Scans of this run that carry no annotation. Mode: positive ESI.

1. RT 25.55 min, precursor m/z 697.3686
m/e: 679.8646,678.7721,669.6381,667.4954,655.0638,653.1590,641.3176,638.4369,637.4025,636.3558,635.1962,612.3440,610.5468,602.6980,599.6696,573.2731,551.2866,492.7542,469.3556,455.3491,451.3894,416.4073
intensity: 26,21,8,20,10,12,16,24,100,10,10,20,7,8,55,8,7,7,8,14,7,7

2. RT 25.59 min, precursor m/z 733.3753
m/e: 724.8925,715.7452,714.9116,701.5973,689.3317,675.4125,672.4323,659.6835,648.3064,607.6484,547.4702,185.1331,184.0246
intensity: 2,9,8,4,4,3,3,2,3,2,4,5,100

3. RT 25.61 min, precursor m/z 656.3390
m/e: 639.5633,638.4302,632.3991,628.4763,612.3036,602.4415,597.5148,596.3245,595.2380,594.1230,570.9675,568.4324,553.4114,536.3488,510.3760,509.7148,468.3791,449.2987,373.1015,357.3536,311.3099,277.2769
intensity: 68,100,15,17,17,11,17,36,30,11,42,22,33,78,18,9,9,15,16,9,19,12

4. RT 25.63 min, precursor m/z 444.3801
m/e: 311.2940,176.9920,130.0978
intensity: 100,43,5

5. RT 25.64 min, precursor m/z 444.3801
m/e: 444.3779,434.7801,429.1612,428.1696,427.3252,426.3893,402.8697,400.2650,386.1210,385.2239,384.2382,382.7600,374.1967,359.1551,355.0887,331.1566,314.2267,311.9306,311.2374,305.2738,188.0835,179.1232
intensity: 57,2,4,4,14,20,5,6,6,4,11,4,3,7,3,4,4,2,100,2,7,3

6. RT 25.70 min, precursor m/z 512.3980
m/e: 512.3967,451.2531,312.2896,186.0773,185.0767,184.0729,167.9792,124.9996,123.1167,106.1106,105.1103,104.1070
intensity: 38,5,13,6,8,21,3,6,3,4,34,100

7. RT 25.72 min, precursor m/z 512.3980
m/e: 495.4644,494.3153,477.2842,467.7155,454.0035,452.3201,451.2738,435.4100,427.3407,425.3478,407.3083,400.0998,394.2502,338.2783,327.2689,312.3034,276.0871,272.3055,255.2600,167.9640,105.9934,104.0632
intensity: 44,65,5,8,18,7,76,5,7,6,8,5,6,6,13,100,7,6,5,7,5,5

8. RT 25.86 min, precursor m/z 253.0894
m/e: 235.1419,225.2298,217.1590,211.8116,210.9913,209.0990,207.1039,195.0118,193.0164,190.9213,179.1469,177.0674,175.0039,169.0741,149.1138,143.1114,137.1196,136.1502,133.1198,123.0836,117.0214,113.0924
intensity: 100,7,29,3,57,8,9,72,56,7,3,6,6,14,5,3,5,4,5,4,3,5

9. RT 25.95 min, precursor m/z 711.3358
m/e: 693.5283,692.5389,688.5946,681.7072,675.4796,668.2336,666.7097,653.2987,652.3391,651.4172,649.4141,638.4562,625.9727,613.5515,599.4081,590.7958,586.4633,565.5507,564.7906,441.4171,436.4879,428.7422
intensity: 92,31,46,30,41,27,29,24,56,89,24,31,100,51,23,23,23,76,25,27,22,22

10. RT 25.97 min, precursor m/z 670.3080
m/e: 661.6555,654.2907,653.3187,652.5566,641.3751,639.4909,635.2513,626.6746,621.2537,616.3123,615.3041,614.4344,612.4315,611.2428,610.2493,593.3891,591.1699,586.3586,575.4048,559.1979,405.3333,370.2716
intensity: 4,9,8,4,4,6,5,3,5,4,100,26,3,5,17,12,3,8,5,14,6,4

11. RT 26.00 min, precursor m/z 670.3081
m/e: 650.9019,614.2714,613.2635,603.7764,558.2081,557.2061,460.9696,439.2201,370.1858,369.1819,329.1682,314.1221,313.1191,284.2520,284.1154,283.1073,264.8338,263.1073,248.2335,245.0935,184.0735,181.0257
intensity: 5,100,14,5,56,13,5,5,71,65,7,20,20,6,6,10,5,5,5,8,8,20

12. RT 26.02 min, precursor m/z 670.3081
m/e: 653.4110,652.5137,651.7544,615.1675,614.3361,613.3080,609.4542,558.3126,370.2299,369.2388
intensity: 25,5,3,3,100,24,3,8,4,4

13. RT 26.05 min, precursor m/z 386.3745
m/e: 369.0817,368.2801,354.3956,352.1629,344.2381,342.2878,331.2301,330.1588,326.3325,325.3164,324.2432,269.9067,199.1838
intensity: 7,35,10,3,4,2,5,3,5,100,14,2,2

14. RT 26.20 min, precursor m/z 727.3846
m/e: 710.5269,709.5533,708.6698,695.4458,691.4833,682.6713,669.4469,668.5803,667.5531,666.7058,651.2083,642.2225,640.4965,637.7200,629.4053,628.5955,614.7097,609.2637,593.5537,547.4248,543.3928,364.2841
intensity: 16,45,14,6,14,11,100,48,52,21,6,12,8,6,10,9,10,8,9,13,8,10

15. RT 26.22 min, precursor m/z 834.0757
m/e: 816.6333,815.5863,798.1721,789.4812,788.7867,775.6355,774.8499,774.0406,748.4462,747.5278,746.5480,733.2186,718.1213,651.4519,623.4839,597.2667,578.1876,544.4404,523.3525,463.1786,369.0884,170.0048
intensity: 3,10,3,3,4,4,6,9,4,100,21,4,3,6,10,3,3,2,3,3,3,19

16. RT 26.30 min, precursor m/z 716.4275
m/e: 698.5308,697.6073,680.2743,672.3271,660.4218,659.7911,657.4683,656.4398,631.1672,604.3661,548.1963,547.5710,511.2277,510.1694,509.2493,508.3148,503.2816,410.1406,285.1796,207.0843,191.1469,183.9889
intensity: 12,7,5,5,33,7,27,17,12,23,50,10,6,15,7,11,5,100,12,62,10,10

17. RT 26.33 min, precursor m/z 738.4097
m/e: 738.4086,723.3859,549.2753,548.2723,530.2609,340.1272,220.1764,219.1744,213.1247,191.1427,184.0732,107.0491
intensity: 100,1,1,23,1,1,1,1,13,2,1,1

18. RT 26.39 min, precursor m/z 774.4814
m/e: 757.6235,756.3757,738.0521,730.9963,723.2018,718.2920,716.3268,714.5077,713.4802,689.9515,689.2379,680.7911,671.3573,662.5978,624.0969,604.3851,586.2007,569.3699,552.5693,504.1295,452.2882,184.0493
intensity: 4,11,5,12,4,3,11,6,4,4,5,4,7,4,5,4,7,4,3,4,4,100

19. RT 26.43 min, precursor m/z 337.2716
m/e: 320.1658,319.2882,309.3632,301.2901,295.2122,293.2350,277.0370,263.2863,239.0797,233.2480,223.2145,195.2415,189.1108,163.1140
intensity: 9,100,6,20,20,4,8,8,8,6,4,4,7,12

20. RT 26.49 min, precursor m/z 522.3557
m/e: 505.2681,504.3826,463.3349,462.1660,184.0034
intensity: 7,100,3,3,30

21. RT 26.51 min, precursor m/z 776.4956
m/e: 759.4828,758.5819,745.1589,718.6978,716.9928,716.1290,703.4803,678.3970,673.3575,670.5344,618.5126,593.2822,591.7041,582.2004,558.7522,538.4909,532.5342,522.2455,460.1741,265.2942,185.0117,184.1204
intensity: 35,42,19,11,11,20,18,11,10,9,28,12,59,13,9,8,10,9,25,8,28,100

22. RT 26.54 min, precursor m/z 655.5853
m/e: 615.4479,535.5251,519.8025,358.7930,357.2845,225.0173
intensity: 9,9,11,10,100,14

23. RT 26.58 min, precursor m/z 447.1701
m/e: 431.1206,430.3365,429.4125,428.2865,401.2886,391.0946,335.1102,307.1339,289.2705,279.1644,277.2078,271.1852,259.0578,247.7679,241.1124,223.1127,215.1607,177.0027,141.1239
intensity: 5,2,8,4,4,100,38,4,12,10,2,4,11,2,6,3,6,4,5

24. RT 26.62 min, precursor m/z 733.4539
m/e: 718.9913,716.4331,715.3929,709.6116,702.2286,701.1688,689.6764,675.3827,674.3805,673.5371,672.6967,648.0441,633.9993,604.9354,593.5651,547.4500,491.2732,489.2100,449.9358,184.9836,183.9630,169.0465
intensity: 3,8,16,4,5,45,6,12,6,12,9,14,7,5,4,8,4,5,6,3,100,12

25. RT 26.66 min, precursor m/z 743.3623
m/e: 726.4287,725.5520,724.4319,707.3318,705.1851,699.4077,684.7072,683.6410,682.7241,682.0188,681.1514,659.2435,657.8768,645.6742,625.4640,622.7717,614.4772,603.1180,601.5037,559.4221,535.4230,184.0517
intensity: 11,45,16,17,8,7,18,100,7,5,9,6,10,7,7,5,6,7,8,8,5,23

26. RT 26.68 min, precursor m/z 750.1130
m/e: 740.6268,732.9819,731.5625,728.6488,721.8625,717.5325,714.4696,713.7566,706.5912,694.4399,692.4276,691.4930,690.4839,689.6421,660.9332,651.4761,564.7963,563.6663,435.3328,433.1986,184.8769,183.9881
intensity: 8,100,50,8,6,12,7,7,14,6,6,13,7,11,7,21,24,6,8,7,13,40

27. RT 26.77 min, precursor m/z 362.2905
m/e: 345.1803,344.2296,326.8708,320.0552,317.1122,316.0977,306.0780,305.2472,302.1681,270.3336,260.0890,250.0622,190.1664,189.1432,186.1487,173.1332,172.1356,171.1647,155.0994,141.1291,111.1466,95.0973
intensity: 75,100,15,11,10,18,12,19,24,11,16,17,23,17,23,39,24,14,12,43,14,12

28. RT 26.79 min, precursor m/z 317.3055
m/e: 314.8041,300.1587,299.3167,289.1164,285.3525,281.2299,259.0209,257.2793,255.2052,243.2277,233.8678,225.2378,221.1129,215.1254,206.1960,179.1496,172.9613,165.0421,163.1995,161.0668,93.0490,89.0290
intensity: 2,4,82,4,6,4,3,8,5,4,2,7,6,5,5,4,3,3,5,2,100,3

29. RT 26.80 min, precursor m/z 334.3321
m/e: 325.2158,317.3072,316.3368,312.7882,306.1920,299.3354,292.1224,285.2355,276.2173,274.2361,267.3051,260.8679,257.2478,256.1593,247.1520,244.1154,236.2547,219.1775,215.1283,169.9938,167.1729,123.1439
intensity: 8,100,47,8,22,10,9,12,6,13,10,6,12,6,12,7,8,6,7,6,7,8

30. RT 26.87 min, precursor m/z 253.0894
m/e: 236.2407,235.1364,225.1891,221.1490,211.9942,211.0179,209.0255,207.1834,197.1612,195.0606,192.9472,179.1043,176.9277,174.9924,169.0053,151.0511,147.1136,139.1104,138.0468,123.0271,111.1091,95.1249
intensity: 9,100,7,3,5,69,4,21,13,82,53,4,15,15,8,8,3,5,4,5,4,5

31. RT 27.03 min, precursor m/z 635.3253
m/e: 618.5439,617.1990,607.9374,605.5392,603.4408,589.6140,579.2968,578.6566,577.3417,576.3668,575.3198,550.0447,523.2916,467.2276,411.9948,365.0659,359.1307,335.9512,335.1237,323.3861,241.2103,219.1329
intensity: 19,24,3,5,4,4,100,4,5,3,3,7,19,6,2,3,3,3,3,2,9,4

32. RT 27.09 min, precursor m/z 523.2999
m/e: 507.3666,506.3247,505.3882,402.2110,401.2210,339.2834,326.1808,325.1143,310.1198,309.1626,298.1788,297.1369,222.1577,221.1242,194.0139,193.0396,183.9657,118.0365,117.0291
intensity: 11,48,3,100,29,8,34,18,6,4,3,2,6,7,5,7,6,3,10

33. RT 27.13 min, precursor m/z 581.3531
m/e: 572.6384,565.0410,564.2325,563.3148,559.4904,546.3942,545.5476,538.2581,536.9932,526.2316,525.3434,523.1246,522.3148,521.2750,520.2886,519.3989,496.3478,476.4288,449.3797,396.3676,395.4059,184.0474
intensity: 9,7,19,100,10,6,5,6,5,9,77,6,8,12,4,5,5,6,4,18,5,8

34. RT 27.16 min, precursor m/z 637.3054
m/e: 637.3031,581.2413,525.1790,469.1161,393.0853,353.1847,337.0229,184.0722
intensity: 20,100,46,4,21,2,8,3

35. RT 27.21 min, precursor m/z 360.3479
m/e: 360.3512,343.2386,342.1667,318.1069,315.3564,314.2198,310.2716,304.6876,301.1074,290.1839,278.2006,272.1448,268.2449,258.1977,240.2832,233.1746,215.1294,206.1088,193.1727,192.1360,147.0248,119.0968
intensity: 100,18,9,2,1,1,1,1,2,1,2,1,3,1,2,2,1,1,2,1,1,1

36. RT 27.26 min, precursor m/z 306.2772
m/e: 306.2737,290.1607,289.3169,288.2394,265.0221,264.1678,263.1402,261.9075,247.8927,247.2594,246.2275,245.2371,243.0575,231.2735,229.2649,222.0994,204.1677,192.1989,179.0380,176.9299,143.0662,137.9716
intensity: 100,2,2,22,6,5,2,6,3,7,8,4,7,3,3,5,1,2,3,2,2,2

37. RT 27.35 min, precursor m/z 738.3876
m/e: 729.0581,720.6730,719.6997,695.3549,683.4659,682.4495,681.4763,680.6675,679.4961,640.4955,548.2461,532.3918,229.0095
intensity: 2,9,7,7,3,48,6,3,5,2,100,44,3

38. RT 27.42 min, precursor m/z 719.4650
m/e: 193.1488,192.1460,191.1426,185.0766,184.0730,135.0802
intensity: 4,18,29,10,100,2

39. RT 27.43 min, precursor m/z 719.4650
m/e: 702.4207,700.7839,676.2261,664.4421,663.4785,646.5197,645.6276,534.4135,533.4146,530.4550,192.2124,191.1700,185.0482,184.0747
intensity: 100,4,2,4,5,14,6,4,5,3,2,3,3,14

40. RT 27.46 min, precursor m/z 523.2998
m/e: 505.3559,504.5300,445.3225,401.8903,401.1983,325.1724,309.0941,297.1562,247.1496,221.0610,193.0336,116.9963
intensity: 10,3,3,3,100,50,7,2,2,12,9,11

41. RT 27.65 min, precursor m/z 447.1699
m/e: 431.2741,430.4285,429.2657,392.0354,391.0600,387.2286,360.3150,342.9745,335.0865,327.1956,307.1050,293.1853,289.1886,279.1367,258.9684,253.2289,223.1111,215.1134,205.1643,176.9516,141.0451,99.0784
intensity: 9,5,16,4,100,4,3,4,51,4,5,3,13,24,21,3,12,5,4,4,12,4

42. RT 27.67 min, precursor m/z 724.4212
m/e: 724.4205,534.2834,533.2805,532.2776,214.1282,213.1247
intensity: 100,8,24,9,5,9

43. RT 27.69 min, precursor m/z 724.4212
m/e: 706.6802,534.2946,533.2740,532.2500
intensity: 3,33,100,37

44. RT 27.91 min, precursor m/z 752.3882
m/e: 737.4993,735.3538,733.6166,709.4183,708.3922,696.3983,695.3595,694.4337,654.5302,653.6091,563.3700,562.2857,548.3577,546.3500,544.2742,530.9074,530.2743,477.3367
intensity: 5,4,4,20,22,7,8,7,2,5,3,100,7,9,2,2,75,5

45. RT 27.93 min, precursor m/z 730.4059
m/e: 713.5574,712.5790,703.4932,702.5115,700.3666,688.6199,675.8175,674.3878,672.4225,671.4301,670.6118,669.8090,627.5609,588.4508,583.4166,540.3037,524.3727,502.1582,496.3610,468.3050,266.1635,184.0601
intensity: 26,66,8,76,13,9,8,100,20,18,16,23,16,11,9,17,48,9,34,10,32,30

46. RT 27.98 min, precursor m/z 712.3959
m/e: 702.8961,697.1416,694.6123,693.8387,684.4950,656.3951,653.4331,652.4938,651.3566,650.2720,600.4193,591.5964,572.3565,563.8725,550.4281,549.4282,522.4102,520.2924,452.2444,426.4163,325.2152,191.2097
intensity: 3,5,4,3,100,37,5,4,2,5,5,5,2,2,3,3,8,3,4,3,3,5

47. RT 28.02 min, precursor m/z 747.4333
m/e: 730.4972,729.4994,728.7633,715.2633,686.6143,605.4772,547.3423,184.9355,183.9706
intensity: 4,7,6,6,3,2,3,4,100

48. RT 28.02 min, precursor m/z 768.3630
m/e: 768.3600,740.3658,725.3400,711.2872,709.5131,670.4737,654.2231,585.5173,578.2247,563.5386,546.2342,462.3625,289.8670,288.2253,262.8123,261.0886,246.0450,210.9501,184.0729,174.9618,147.9554,146.9814
intensity: 100,1,4,2,6,2,1,1,15,2,4,1,1,1,1,1,1,1,31,1,1,4

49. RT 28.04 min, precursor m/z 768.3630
m/e: 753.6646,751.1173,740.4449,738.4940,725.3624,712.4426,711.3315,710.4336,709.6610,708.4828,694.2170,670.6544,669.3799,579.9517,578.2350,564.2513,562.3818,561.3065,546.2327,261.1354,227.2760,184.0311
intensity: 17,6,5,5,31,4,15,12,100,4,3,12,4,6,58,11,13,3,95,4,4,14

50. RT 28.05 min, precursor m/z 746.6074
m/e: 729.4803,728.2561,715.6484,690.5000,661.1656,605.6885,561.4972,547.3573,184.0168
intensity: 13,7,2,2,3,4,3,5,100

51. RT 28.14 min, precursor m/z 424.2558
m/e: 416.1549,415.4714,409.2168,407.2921,406.4109,405.7407,395.1951,389.3091,388.2843,380.2758,368.3448,367.1918,366.1894,365.0400,364.1287,353.2895,350.2495,339.1309,292.0618,283.9871,233.8815,165.1870
intensity: 8,18,3,100,60,17,5,11,5,5,8,3,10,9,14,5,8,6,4,4,7,4

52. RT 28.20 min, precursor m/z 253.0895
m/e: 236.0374,235.1873,217.1762,211.0995,207.2152,195.0638,193.0845,177.1834,168.9874,165.1292,153.1390,147.0733,137.1594,123.1063
intensity: 6,82,15,100,35,34,23,17,4,7,18,7,8,15

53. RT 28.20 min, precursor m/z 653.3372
m/e: 653.3331,621.3096,575.3485,565.2452,557.3386,535.2363,527.3273,509.1855,479.1711,419.2333,377.1857,377.0911,363.1716,359.1400,307.1090,303.0783,251.0467,179.0465,149.0360,147.0204,117.0100,97.0049
intensity: 17,16,8,16,17,11,7,11,6,7,7,12,100,25,73,16,22,70,72,6,50,19

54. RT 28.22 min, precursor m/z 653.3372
m/e: 636.5732,635.4373,623.5322,621.3079,597.2606,591.3496,575.3787,565.2819,557.4571,548.2646,541.2172,535.4039,527.3826,509.2172,489.4320,447.2304,433.3634,419.2308,415.1945,377.2155,363.1866,149.0542
intensity: 3,3,5,100,26,5,16,50,17,2,6,2,8,9,7,2,7,3,2,3,8,3

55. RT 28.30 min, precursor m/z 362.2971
m/e: 345.2834,344.2846,313.2837,303.0272,295.2856,285.2325,271.2238,229.2515,223.1432,217.1097,216.1705,215.1344,209.1636,205.2106,204.1439,203.1749,202.2083,189.1154,188.2132,176.0685,175.1286,163.0848
intensity: 100,10,30,9,26,13,14,15,11,10,10,14,8,11,11,11,19,10,11,10,10,10

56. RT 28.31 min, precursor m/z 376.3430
m/e: 228.9983,210.9624,183.1968,114.9665
intensity: 100,66,90,78

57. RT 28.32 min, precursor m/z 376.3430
m/e: 361.1475,358.3057,321.1024,318.1323,316.2330,314.3671,306.2135,302.9862,300.2859,298.1515,290.2115,287.9263,287.1188,285.7113,284.2081,271.1951,262.2818,244.0614,152.1019,151.0979,135.1192,133.0215
intensity: 22,100,30,22,21,12,11,11,10,22,11,33,12,13,16,12,17,43,10,58,13,13

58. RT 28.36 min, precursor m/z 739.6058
m/e: 729.8978,722.6411,721.7223,720.9755,703.3033,695.0967,682.2344,681.5944,680.6105,679.4740,676.4648,666.0841,665.4087,654.1882,652.6354,641.5929,627.6581,619.8478,611.3263,554.5148,549.3140,399.3222
intensity: 14,11,100,22,16,10,21,27,26,35,10,15,52,29,15,24,11,22,13,10,28,45

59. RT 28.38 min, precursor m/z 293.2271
m/e: 276.2221,275.3296,265.2671,261.2043,251.1544,237.2137,233.1396,225.2210,223.2396,213.1783,211.1004,209.1627,197.1671,195.0800,185.2248,183.2128,181.1065,171.1461,169.1062,159.0784,157.2060,137.0683
intensity: 19,88,37,45,73,100,13,29,75,13,92,69,46,44,25,31,29,14,17,14,17,13

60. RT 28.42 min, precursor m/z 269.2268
m/e: 252.2819,251.2782,241.2732,227.1508,225.0913,213.1712,209.2319,205.2231,199.1757,189.1712,187.1474,173.2015,171.2198,169.1535,161.1950,159.1913,157.1139,147.1397,145.1064,135.1159,133.1660,109.0853
intensity: 7,100,20,38,6,29,8,6,27,8,15,18,19,6,4,11,4,4,13,9,16,5

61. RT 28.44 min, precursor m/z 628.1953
m/e: 621.7445,611.7027,610.5462,596.4807,592.2294,571.0017,569.4915,568.6779,565.2386,554.2783,544.9323,543.2253,530.8115,508.1247,442.1444,377.0549,342.2467,341.2445,312.7903,221.0610,203.0860,195.1259
intensity: 33,30,53,19,74,30,56,43,22,45,34,24,20,29,37,21,20,100,22,21,19,21

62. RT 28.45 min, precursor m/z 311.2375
m/e: 311.2365,295.1475,294.2292,293.2264,288.0154,284.2452,268.2137,256.2606,242.1627,240.7914,228.1819,226.1689,223.1483,214.1665,210.1305,187.0730,172.1216,146.1019,138.1342,111.1165,103.9517,96.0829
intensity: 100,2,20,2,1,3,3,2,3,1,2,2,2,2,2,1,2,1,2,2,1,2

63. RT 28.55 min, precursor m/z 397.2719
m/e: 380.2661,379.2667,369.1819,360.9063,355.3308,354.4252,338.0586,337.1023,323.2397,313.0359,311.1917,310.0233,295.2732,287.2293,276.1631,271.1519,247.1996,227.0853,221.1951,182.1254,171.0667,164.1120
intensity: 14,100,5,11,9,13,6,14,60,5,9,8,5,8,8,18,7,7,8,5,6,4

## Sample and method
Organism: Homo sapiens
Mass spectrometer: LTQ Orbitrap Velos
Strain: Calu-3
Method: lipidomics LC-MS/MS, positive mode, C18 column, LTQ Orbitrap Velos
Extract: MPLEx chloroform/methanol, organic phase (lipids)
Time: 36 h
Material: cultured lung cells, lipid extract
Treatment: mock infection
Data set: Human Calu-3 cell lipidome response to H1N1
